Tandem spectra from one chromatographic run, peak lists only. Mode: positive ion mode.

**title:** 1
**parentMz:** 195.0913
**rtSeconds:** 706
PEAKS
(117.051,242); (121.019,237); (122.090,256); (124.105,186); (135.063,214); (135.100,232); (136.101,102); (140.051,186)
(140.080,139); (146.886,218); (147.093,172); (150.123,195); (150.176,186); (152.052,218); (153.034,302); (153.065,190)
(163.127,242); (164.102,214); (164.143,172); (168.075,200); (169.079,186); (171.046,274); (180.073,265); (182.086,237)
(195.089,999)
//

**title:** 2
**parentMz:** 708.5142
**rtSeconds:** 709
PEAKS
(65.015,565); (122.080,532); (179.084,608); (277.111,673); (293.092,586); (309.223,651); (322.999,575); (326.991,543)
(330.168,619); (341.237,597); (352.112,586); (369.283,565); (389.202,641); (400.921,771); (408.261,521); (460.885,673)
(479.890,575); (549.876,575); (572.439,565); (607.295,966); (641.379,999); (642.388,684); (664.346,706); (666.322,684)
(667.134,825); (671.431,565); (678.325,554); (704.429,565)
//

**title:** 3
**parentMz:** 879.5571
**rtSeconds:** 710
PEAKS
(188.134,56); (201.125,51); (213.135,196); (214.116,97); (214.153,68); (214.243,49); (215.121,50); (215.152,58)
(215.854,65); (216.199,47); (217.101,999); (217.164,87); (218.104,111); (219.100,52); (283.066,46); (297.080,48)
(330.948,52); (332.964,53); (470.002,55); (520.949,55); (530.827,47); (600.688,53); (608.942,47); (611.026,48)
(650.515,54); (706.540,53); (722.585,53); (747.488,51)
//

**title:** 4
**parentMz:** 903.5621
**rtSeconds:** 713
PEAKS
(124.043,45); (173.144,45); (174.174,52); (196.142,47); (216.217,43); (237.141,41); (239.083,45); (239.148,140)
(240.154,54); (240.181,47); (241.100,999); (241.160,87); (242.105,201); (242.167,41); (242.282,73); (243.175,41)
(243.182,53); (302.336,53); (339.043,44); (344.243,42); (357.066,59); (369.117,43); (395.158,41); (698.993,43)
(901.671,47)
//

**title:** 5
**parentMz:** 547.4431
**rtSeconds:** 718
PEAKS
(121.092,202); (135.116,199); (144.080,160); (193.047,817); (194.047,423); (194.990,179); (195.042,309); (201.156,169)
(203.820,234); (209.011,218); (209.042,999); (209.106,156); (210.044,280); (211.025,182); (211.057,306); (277.142,368)
(293.141,364); (295.158,182); (295.201,195); (322.198,166); (461.332,273); (462.331,205); (463.345,286); (464.354,163)
(481.255,179); (533.981,179); (534.348,163); (547.440,325)
//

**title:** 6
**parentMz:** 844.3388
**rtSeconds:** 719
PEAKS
(109.958,204); (207.160,184); (221.073,184); (223.064,317); (231.219,200); (266.995,194); (280.172,204); (281.047,310)
(293.139,207); (297.084,233); (298.079,298); (300.065,271); (326.958,288); (339.106,210); (344.972,288); (345.011,246)
(355.067,999); (359.022,249); (367.158,288); (371.097,333); (373.097,365); (429.087,352); (430.084,197); (434.312,197)
(441.175,239); (455.308,210); (500.162,236); (509.317,188)
//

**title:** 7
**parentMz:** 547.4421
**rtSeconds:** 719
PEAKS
(123.110,320); (133.077,260); (151.023,276); (175.980,364); (193.023,309); (193.047,861); (203.122,315); (209.043,999)
(210.042,519); (211.043,591); (212.056,309); (227.024,331); (231.083,276); (277.142,519); (289.736,260); (293.138,778)
(294.142,298); (297.152,237); (317.232,260); (331.166,292); (389.226,309); (406.828,237); (461.334,248); (464.339,276)
(541.320,265); (544.050,287); (545.276,320); (545.494,326)
//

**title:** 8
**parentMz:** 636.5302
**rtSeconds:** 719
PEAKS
(125.125,116); (155.144,172); (156.132,119); (181.186,156); (189.068,114); (191.093,131); (213.000,189); (215.144,131)
(249.080,136); (264.266,151); (267.123,166); (300.082,136); (312.294,129); (316.923,129); (371.284,121); (415.003,136)
(420.167,114); (484.309,119); (526.436,149); (531.597,136); (569.303,131); (601.482,999); (602.491,245); (603.491,293)
(603.569,144); (604.491,194); (605.483,136); (633.424,134)
//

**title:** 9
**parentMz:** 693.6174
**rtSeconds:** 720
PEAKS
(89.102,242); (101.073,219); (172.106,287); (184.065,461); (186.114,292); (212.999,265); (260.155,210); (275.265,219)
(297.094,233); (311.299,260); (350.223,278); (361.191,292); (368.250,224); (369.381,255); (400.903,342); (439.131,219)
(461.339,269); (478.764,251); (479.278,242); (479.335,237); (606.402,219); (648.477,242); (665.396,237); (675.604,315)
(676.615,214); (677.480,269); (691.149,219); (693.615,999)
//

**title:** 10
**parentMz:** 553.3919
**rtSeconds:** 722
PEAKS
(112.105,213); (115.959,222); (133.079,188); (133.095,188); (172.987,268); (186.941,176); (195.041,188); (231.010,171)
(245.192,226); (263.197,213); (264.279,247); (280.259,167); (282.043,159); (285.008,393); (288.999,159); (313.179,999)
(314.184,242); (315.185,176); (355.058,150); (357.063,234); (461.955,163); (465.292,180); (473.395,192); (486.365,176)
(546.350,150); (550.624,606); (550.968,180); (551.328,184)
//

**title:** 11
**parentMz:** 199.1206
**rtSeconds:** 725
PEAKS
(54.939,280); (113.960,265); (116.046,235); (128.062,326); (130.058,326); (141.064,285); (142.072,306); (145.083,240)
(147.026,270); (155.075,245); (157.067,306); (159.972,265); (162.919,377); (167.064,255); (168.074,484); (169.070,999)
(170.074,316); (171.077,296); (171.098,255); (172.115,331); (181.084,270); (182.101,250); (183.089,403); (184.094,877)
(185.114,556); (186.120,301); (197.102,265); (199.119,245)
//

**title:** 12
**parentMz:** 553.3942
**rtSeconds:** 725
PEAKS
(133.083,257); (144.839,274); (144.985,274); (210.985,234); (225.035,223); (249.982,348); (263.194,188); (264.270,274)
(268.286,223); (282.044,205); (296.258,257); (311.159,228); (313.180,434); (313.209,314); (314.188,320); (355.067,559)
(356.071,280); (388.983,188); (395.299,342); (431.271,205); (448.352,217); (469.956,268); (534.175,291); (545.955,245)
(550.624,999); (550.662,200); (551.624,211); (553.398,194)
//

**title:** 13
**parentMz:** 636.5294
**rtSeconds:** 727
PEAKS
(88.030,136); (129.025,121); (130.160,149); (133.082,124); (152.998,147); (163.110,121); (164.983,162); (194.102,185)
(198.969,129); (229.995,198); (241.097,147); (281.104,224); (283.100,139); (283.261,131); (284.078,118); (311.296,121)
(313.171,144); (351.177,142); (389.124,144); (450.291,196); (510.423,175); (521.399,126); (601.483,999); (602.488,193)
(603.485,173); (633.495,178); (634.409,121); (634.464,121)
//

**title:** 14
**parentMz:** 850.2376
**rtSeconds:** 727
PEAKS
(135.941,518); (149.037,866); (183.208,503); (202.097,525); (270.991,733); (291.229,511); (297.077,880); (312.983,784)
(326.953,570); (330.989,570); (344.974,614); (355.068,755); (357.064,674); (372.105,511); (373.091,999); (405.980,503)
(427.145,666); (446.968,570); (447.964,814); (522.948,621); (538.964,540); (580.920,592); (580.940,577); (580.949,607)
(580.968,562); (582.955,540); (593.335,733); (654.958,880)
//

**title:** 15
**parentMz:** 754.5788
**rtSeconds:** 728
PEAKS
(127.111,92); (164.000,106); (167.051,109); (171.113,99); (184.068,999); (239.092,106); (270.231,89); (281.043,119)
(299.055,130); (300.054,91); (337.269,207); (339.288,242); (341.012,126); (355.073,137); (361.274,188); (362.274,112)
(415.032,116); (429.092,95); (433.049,91); (474.998,103); (503.104,163); (547.122,89); (599.373,96); (611.536,135)
(613.550,171); (614.569,115); (708.497,140); (750.551,91)
//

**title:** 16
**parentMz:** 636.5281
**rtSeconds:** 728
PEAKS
(133.084,160); (164.978,178); (171.025,189); (210.117,189); (229.995,167); (251.128,193); (265.069,178); (267.091,185)
(268.257,356); (279.087,174); (281.099,327); (282.107,214); (298.117,164); (312.294,203); (313.170,185); (365.259,164)
(445.290,200); (451.259,164); (498.279,247); (601.488,999); (602.488,738); (603.480,309); (605.472,164); (606.539,207)
(633.392,203); (633.442,309); (634.168,156); (634.404,160)
//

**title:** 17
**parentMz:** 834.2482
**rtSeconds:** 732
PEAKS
(135.114,168); (147.057,185); (149.040,259); (193.070,171); (218.049,185); (221.080,225); (239.092,413); (281.042,307)
(281.179,159); (296.102,165); (297.094,339); (299.058,327); (300.066,293); (303.705,168); (355.063,999); (355.241,176)
(356.071,774); (357.066,376); (359.065,228); (415.032,239); (417.029,216); (429.092,518); (430.091,330); (446.992,176)
(460.946,265); (489.056,171); (503.111,373); (504.125,176)
//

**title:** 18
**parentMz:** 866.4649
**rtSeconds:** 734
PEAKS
(149.037,266); (175.782,224); (223.060,668); (297.075,597); (311.080,260); (329.324,315); (355.066,723); (356.068,234)
(357.064,363); (357.119,234); (359.028,266); (367.134,279); (371.098,999); (372.098,470); (429.093,551); (430.083,405)
(431.099,260); (445.112,263); (461.331,373); (462.332,419); (463.329,256); (537.326,321); (595.334,315); (609.365,279)
(610.365,243); (611.356,246); (612.356,256); (683.391,240)
//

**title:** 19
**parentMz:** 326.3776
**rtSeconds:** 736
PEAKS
(68.042,110); (95.936,151); (123.114,284); (169.125,110); (184.022,60); (186.215,202); (198.235,170); (202.114,298)
(205.080,197); (209.120,211); (209.158,179); (218.867,183); (223.111,101); (230.146,142); (252.951,96); (255.123,151)
(258.995,133); (265.137,119); (279.131,197); (298.244,188); (306.143,220); (307.154,202); (308.145,215); (309.312,156)
(324.165,105); (324.258,55); (324.283,220); (326.375,999)
//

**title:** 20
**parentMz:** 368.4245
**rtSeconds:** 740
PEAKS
(147.037,141); (148.971,686); (159.085,565); (161.099,504); (178.969,545); (208.071,697); (210.050,464); (231.886,424)
(232.957,333); (267.122,333); (281.006,555); (282.010,636); (282.980,363); (284.963,999); (285.012,656); (295.128,434)
(319.085,605); (324.274,353); (325.272,333); (326.132,575); (326.272,565); (340.110,434); (349.262,161); (366.102,444)
//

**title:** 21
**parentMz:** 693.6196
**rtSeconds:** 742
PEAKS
(133.079,160); (147.096,188); (179.124,211); (184.073,268); (186.066,160); (267.185,144); (311.292,169); (312.318,131)
(324.022,118); (364.218,160); (505.499,131); (529.320,134); (538.450,150); (554.345,144); (564.547,134); (648.447,160)
(654.316,156); (655.298,150); (674.506,191); (675.607,348); (679.356,128); (691.152,217); (691.272,134); (691.372,160)
(691.481,144); (691.539,163); (691.795,169); (693.616,999)
//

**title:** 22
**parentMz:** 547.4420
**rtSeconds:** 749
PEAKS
(161.852,125); (162.901,130); (180.002,142); (193.050,275); (194.059,127); (195.048,174); (209.043,999); (209.958,122)
(212.058,142); (214.002,127); (234.087,127); (277.143,200); (293.140,637); (294.134,125); (295.153,148); (315.130,122)
(363.167,153); (446.332,127); (461.326,371); (462.329,151); (463.363,130); (464.348,139); (465.339,130); (465.378,156)
(477.416,139); (544.320,142); (544.394,122); (545.797,171)
//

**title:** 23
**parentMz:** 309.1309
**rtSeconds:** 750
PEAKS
(78.088,559); (97.057,372); (101.057,381); (107.081,457); (121.015,423); (132.074,457); (137.004,999); (146.065,229)
(150.120,347); (156.986,279); (162.080,491); (179.122,491); (190.164,271); (191.140,457); (199.093,237); (201.989,390)
(213.252,144); (218.011,76); (218.190,186); (227.948,398); (231.180,161); (237.229,135); (267.175,195); (283.137,296)
(295.133,305); (296.128,279); (309.128,855)
//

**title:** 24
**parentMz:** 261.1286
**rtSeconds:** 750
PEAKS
(89.114,149); (133.044,312); (134.885,176); (147.063,461); (149.101,203); (174.051,194); (175.039,190); (175.057,999)
(177.128,253); (188.066,416); (189.077,267); (208.109,267); (217.084,158); (226.116,185); (228.143,221); (230.092,194)
(231.100,271); (233.104,208); (234.102,221); (234.129,226); (235.117,163); (243.072,249); (245.111,208); (246.118,199)
(247.127,194); (248.127,601); (249.127,199); (261.130,185)
//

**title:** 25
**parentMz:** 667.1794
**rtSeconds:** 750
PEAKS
(133.082,281); (149.044,259); (185.063,309); (210.094,268); (221.076,277); (223.138,268); (239.092,536); (240.088,409)
(264.268,472); (266.993,286); (269.999,286); (282.271,291); (297.279,318); (309.071,291); (341.016,381); (342.020,345)
(343.005,713); (356.064,268); (357.072,286); (359.026,999); (360.024,618); (361.022,486); (362.027,300); (381.015,268)
(420.991,431); (430.094,431); (601.473,272); (665.453,268)
//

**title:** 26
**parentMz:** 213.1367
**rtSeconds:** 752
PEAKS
(105.085,278); (113.029,301); (116.057,378); (128.051,367); (130.062,349); (131.065,284); (134.982,278); (144.074,633)
(155.056,319); (156.065,361); (157.082,437); (158.092,307); (168.071,337); (169.071,999); (171.088,290); (172.090,343)
(172.114,313); (179.964,325); (181.068,278); (183.086,792); (184.092,816); (185.114,313); (186.084,485); (196.101,762)
(198.109,520); (200.119,278); (211.115,520); (213.135,373)
//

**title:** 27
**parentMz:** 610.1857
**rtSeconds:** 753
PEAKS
(133.079,513); (140.856,513); (169.076,623); (221.088,522); (223.090,568); (224.066,578); (236.944,477); (240.085,467)
(241.091,449); (252.274,513); (260.155,660); (271.990,550); (281.052,477); (285.007,467); (299.056,697); (301.064,559)
(312.293,477); (355.069,999); (355.103,458); (356.065,687); (379.312,449); (380.119,449); (380.239,440); (400.980,458)
(414.857,477); (582.556,440); (607.539,568); (608.039,715)
//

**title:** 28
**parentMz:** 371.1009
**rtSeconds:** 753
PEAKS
(140.136,379); (149.043,379); (162.016,276); (174.971,255); (182.151,317); (194.996,324); (225.142,655); (226.024,331)
(236.146,227); (265.017,434); (266.996,186); (269.014,317); (269.166,407); (269.999,296); (273.159,489); (283.026,324)
(285.008,220); (285.119,227); (286.003,303); (287.006,234); (293.992,269); (299.069,365); (324.327,289); (325.322,269)
(368.281,448); (368.417,999); (369.228,310); (369.414,262)
//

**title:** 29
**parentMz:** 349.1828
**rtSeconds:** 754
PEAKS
(95.076,435); (113.050,200); (132.064,321); (138.099,364); (146.108,271); (157.096,300); (179.074,285); (180.948,235)
(192.178,450); (216.149,364); (219.951,43); (230.995,300); (231.848,371); (238.122,464); (245.055,271); (245.189,364)
(284.283,400); (291.147,257); (320.304,321); (347.202,328); (347.254,285); (349.182,999)
//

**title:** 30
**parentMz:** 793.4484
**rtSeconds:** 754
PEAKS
(184.066,385); (223.060,799); (225.052,187); (285.005,164); (297.078,185); (299.061,319); (300.056,169); (355.068,999)
(356.068,404); (359.035,205); (371.100,878); (372.100,267); (373.105,148); (429.080,201); (430.090,196); (461.329,312)
(462.329,233); (463.334,155); (535.345,287); (537.331,226); (538.316,173); (593.335,249); (594.344,185); (609.363,253)
(610.361,155); (611.368,185); (626.516,150); (656.563,171)
//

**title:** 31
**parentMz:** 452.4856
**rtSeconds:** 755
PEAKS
(169.185,103); (172.111,114); (187.038,87); (191.007,17); (215.250,103); (229.235,126); (244.140,131); (257.164,39)
(285.300,100); (290.085,33); (298.344,112); (302.219,106); (313.022,165); (347.421,109); (352.046,50); (361.024,134)
(361.266,87); (383.727,154); (383.852,87); (391.179,123); (413.275,92); (433.277,78); (452.482,999)
//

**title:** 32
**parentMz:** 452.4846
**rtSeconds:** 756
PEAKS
(115.069,258); (122.094,355); (123.114,330); (164.978,180); (172.109,258); (179.170,232); (187.033,299); (196.070,196)
(221.995,227); (249.139,221); (252.059,268); (252.223,103); (256.265,175); (284.290,216); (305.155,288); (317.168,190)
(319.258,88); (350.000,221); (383.018,309); (385.932,201); (409.328,288); (417.321,175); (449.203,237); (450.274,263)
(452.480,999)
//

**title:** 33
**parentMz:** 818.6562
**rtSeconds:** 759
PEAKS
(128.037,342); (129.987,438); (167.047,397); (177.109,445); (184.065,609); (198.221,383); (221.077,363); (230.149,493)
(295.112,397); (299.744,404); (300.006,383); (310.191,370); (350.212,342); (352.057,445); (386.955,370); (388.708,356)
(437.785,445); (446.979,349); (490.053,397); (520.957,431); (555.390,452); (619.360,376); (653.416,349); (691.957,404)
(713.528,349); (815.636,431); (816.611,376); (818.647,999)
//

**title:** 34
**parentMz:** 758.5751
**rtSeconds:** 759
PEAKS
(94.060,99); (107.046,104); (109.100,86); (121.057,100); (155.095,92); (164.112,100); (167.049,95); (171.134,107)
(180.969,102); (184.069,999); (184.105,104); (185.074,104); (186.073,94); (221.077,94); (247.237,92); (281.047,191)
(289.127,87); (328.002,86); (331.173,92); (337.272,114); (340.288,117); (357.057,104); (415.027,92); (417.044,102)
(500.159,109); (520.332,94); (601.474,123); (614.562,117)
//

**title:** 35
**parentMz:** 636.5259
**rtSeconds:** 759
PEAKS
(100.004,270); (109.093,248); (111.110,287); (159.130,260); (180.990,309); (186.101,287); (214.996,276); (216.975,326)
(249.079,392); (250.246,696); (282.829,292); (283.260,491); (298.100,287); (299.062,359); (313.173,292); (373.219,265)
(377.219,265); (383.115,254); (400.987,260); (407.322,287); (421.240,309); (451.220,265); (453.116,281); (535.310,276)
(553.397,298); (601.482,850); (602.494,999); (633.478,270)
//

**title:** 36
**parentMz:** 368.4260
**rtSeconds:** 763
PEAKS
(146.074,177); (149.037,228); (156.164,285); (197.963,308); (214.975,228); (231.080,194); (255.953,194); (267.039,183)
(267.166,245); (285.055,297); (286.043,291); (299.052,51); (313.131,297); (322.962,154); (324.324,342); (325.319,166)
(338.179,143); (353.432,154); (368.423,999)
//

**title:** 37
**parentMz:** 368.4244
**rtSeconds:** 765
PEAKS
(57.969,343); (147.006,391); (153.020,367); (153.124,265); (177.106,301); (213.139,193); (224.194,235); (231.976,343)
(238.110,223); (251.964,295); (252.897,253); (265.014,319); (266.993,241); (267.026,187); (267.158,367); (268.983,241)
(277.163,271); (280.155,259); (283.023,199); (285.012,295); (285.058,283); (299.064,596); (324.204,313); (324.321,337)
(336.086,205); (354.203,72); (366.200,331); (368.420,999)
//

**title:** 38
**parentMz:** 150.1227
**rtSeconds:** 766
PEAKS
(86.887,347); (91.049,449); (92.039,233); (98.073,108); (106.057,640); (106.101,42); (107.067,592); (108.071,269)
(109.087,305); (117.054,257); (119.054,311); (120.073,999); (121.009,215); (121.082,532); (121.118,155); (123.143,383)
(131.065,544); (132.074,526); (133.074,287); (134.088,885); (135.100,903); (136.098,293); (144.107,221); (148.087,275)
(150.120,461)
//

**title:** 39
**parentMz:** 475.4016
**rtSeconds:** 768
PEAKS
(121.011,369); (122.989,315); (137.001,563); (138.006,254); (143.027,242); (151.009,285); (152.998,999); (155.010,303)
(160.972,224); (171.008,339); (171.092,248); (173.008,194); (199.051,279); (205.106,297); (207.097,333); (221.098,333)
(224.119,266); (239.110,424); (288.025,182); (313.039,333); (328.178,248); (371.273,230); (376.196,170); (414.307,242)
(457.331,242); (460.963,212); (472.564,218); (473.468,266)
//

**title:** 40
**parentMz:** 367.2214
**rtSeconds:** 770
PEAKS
(111.108,242); (149.013,301); (174.080,165); (195.168,201); (208.189,213); (211.122,230); (225.064,284); (240.257,272)
(249.243,272); (257.042,195); (264.001,95); (267.164,999); (268.155,242); (300.350,136); (308.291,225); (309.169,165)
(311.159,219); (324.323,248); (347.228,236); (347.288,248); (350.067,230); (351.095,254); (351.121,154); (359.152,248)
(365.118,219); (365.164,272); (365.248,248); (367.218,260)
//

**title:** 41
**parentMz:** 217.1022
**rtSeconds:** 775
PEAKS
(112.064,404); (114.949,454); (117.049,454); (119.055,404); (132.071,616); (142.813,293); (147.084,535); (159.087,535)
(160.098,575); (162.110,404); (172.103,525); (173.101,494); (174.088,394); (174.116,404); (185.097,989); (185.868,454)
(186.123,353); (187.118,596); (188.128,908); (199.096,444); (199.115,394); (200.121,999); (201.136,474); (201.190,494)
(202.141,757); (205.103,212); (214.136,494); (215.145,414)
//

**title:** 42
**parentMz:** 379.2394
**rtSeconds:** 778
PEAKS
(122.953,380); (127.022,387); (146.117,349); (149.018,333); (165.016,403); (181.084,534); (196.982,496); (199.990,503)
(212.999,310); (233.108,341); (247.071,472); (263.168,372); (278.121,403); (284.085,318); (293.934,434); (307.988,372)
(308.987,372); (309.124,325); (324.975,302); (337.123,380); (339.216,356); (354.732,496); (355.230,387); (361.236,349)
(376.214,480); (377.139,999); (377.262,372); (379.239,325)
//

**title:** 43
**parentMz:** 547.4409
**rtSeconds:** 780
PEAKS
(96.008,195); (116.046,297); (130.894,274); (171.095,242); (193.047,897); (194.051,186); (209.042,962); (210.048,195)
(247.065,260); (276.762,200); (277.148,437); (292.956,190); (293.141,999); (294.135,362); (294.159,311); (295.143,223)
(315.314,190); (446.334,386); (450.017,293); (461.323,530); (462.327,200); (463.331,335); (464.224,228); (523.646,256)
(529.439,251); (531.410,232); (545.396,214); (547.435,344)
//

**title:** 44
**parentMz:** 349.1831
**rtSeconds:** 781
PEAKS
(130.153,279); (134.899,161); (172.104,274); (182.119,290); (184.106,258); (227.192,43); (276.147,177); (277.166,236)
(291.150,220); (297.170,349); (299.314,166); (320.208,118); (346.217,188); (346.347,274); (349.180,999)
//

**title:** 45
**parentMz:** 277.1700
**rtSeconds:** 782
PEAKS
(109.096,406); (120.904,449); (126.070,508); (134.096,398); (139.939,508); (146.051,406); (150.120,474); (151.954,508)
(169.963,449); (171.970,432); (173.086,533); (175.054,406); (179.956,440); (186.047,457); (187.093,390); (189.074,457)
(200.068,440); (214.011,440); (221.065,381); (231.131,398); (247.115,652); (256.067,593); (258.140,584); (261.145,398)
(262.120,398); (262.152,999); (263.116,423); (275.149,483)
//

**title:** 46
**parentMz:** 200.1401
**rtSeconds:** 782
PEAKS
(56.931,165); (96.930,238); (102.112,201); (103.053,165); (117.054,223); (118.048,190); (126.041,209); (126.963,194)
(130.069,176); (131.056,201); (132.069,179); (133.061,201); (145.085,227); (146.084,227); (156.068,220); (159.098,326)
(169.067,373); (170.091,999); (171.096,198); (172.111,380); (177.141,223); (182.090,289); (183.093,263); (184.094,278)
(185.116,600); (186.118,194); (187.134,209); (200.137,454)
//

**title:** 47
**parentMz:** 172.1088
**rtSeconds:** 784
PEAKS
(57.023,154); (66.957,204); (91.042,123); (98.074,179); (105.063,136); (106.062,163); (115.046,311); (127.053,219)
(128.055,336); (129.064,148); (129.120,176); (131.054,154); (132.062,194); (133.072,237); (143.065,194); (144.088,130)
(145.068,623); (146.078,148); (154.056,139); (155.056,308); (156.074,542); (157.081,724); (158.091,339); (159.088,367)
(160.094,999); (169.071,151); (170.088,404); (172.108,756)
//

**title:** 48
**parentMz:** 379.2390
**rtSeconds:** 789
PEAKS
(139.995,358); (181.020,389); (214.011,419); (230.083,376); (249.083,364); (311.205,370); (315.961,358); (329.221,617)
(330.189,376); (338.224,752); (338.310,401); (339.228,389); (341.267,999); (345.718,413); (346.785,358); (347.236,635)
(347.733,660); (348.253,376); (348.735,376); (351.009,426); (356.241,413); (356.874,382); (357.243,364); (359.278,413)
(359.773,456); (362.201,462); (368.773,376); (377.059,370)
//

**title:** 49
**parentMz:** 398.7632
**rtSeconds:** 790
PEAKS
(145.011,126); (167.031,128); (179.969,239); (184.076,124); (232.919,175); (240.094,138); (250.930,235); (280.153,138)
(295.193,158); (299.185,289); (311.185,155); (313.196,219); (319.189,814); (331.210,183); (337.200,999); (338.207,209)
(339.211,193); (343.196,291); (348.225,126); (355.217,544); (361.197,124); (362.175,124); (362.881,132); (364.215,283)
(369.274,122); (370.257,126); (377.760,122); (386.201,132)
//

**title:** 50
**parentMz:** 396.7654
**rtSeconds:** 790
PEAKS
(138.921,98); (143.122,96); (184.069,199); (184.093,95); (198.961,95); (208.025,105); (267.117,95); (271.125,101)
(271.164,101); (309.974,92); (313.197,119); (319.193,400); (322.737,105); (331.212,117); (337.203,999); (337.675,95)
(338.206,226); (343.192,614); (343.234,111); (344.195,122); (345.210,178); (346.258,96); (346.825,120); (352.274,93)
(360.314,113); (361.208,199); (375.769,170); (377.225,105)
//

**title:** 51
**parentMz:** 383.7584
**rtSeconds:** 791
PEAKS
(154.936,238); (197.979,209); (214.914,175); (229.106,165); (232.930,258); (285.173,216); (293.187,180); (319.194,362)
(331.216,282); (337.201,999); (338.209,185); (341.783,185); (343.195,309); (348.219,211); (350.271,561); (350.774,170)
(351.280,197); (351.302,216); (355.208,229); (359.278,491); (359.322,168); (359.780,258); (361.251,163); (368.282,824)
(368.786,401); (369.277,265); (370.288,168); (376.276,165)
//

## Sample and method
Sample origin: Homo sapiens
Instrument: maXis
Preparation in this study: Sputum extracted sequentially with ethyl acetate then methanol, dried, redissolved in methanol; Bruker maXis qTOF, water/acetonitrile gradient with 0.1% formic acid, positive mode data-dependent MS/MS.
Clinical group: cystic fibrosis
Material: sputum
Extract: ethyl acetate then methanol
Project: Old Sputum Longitudinal
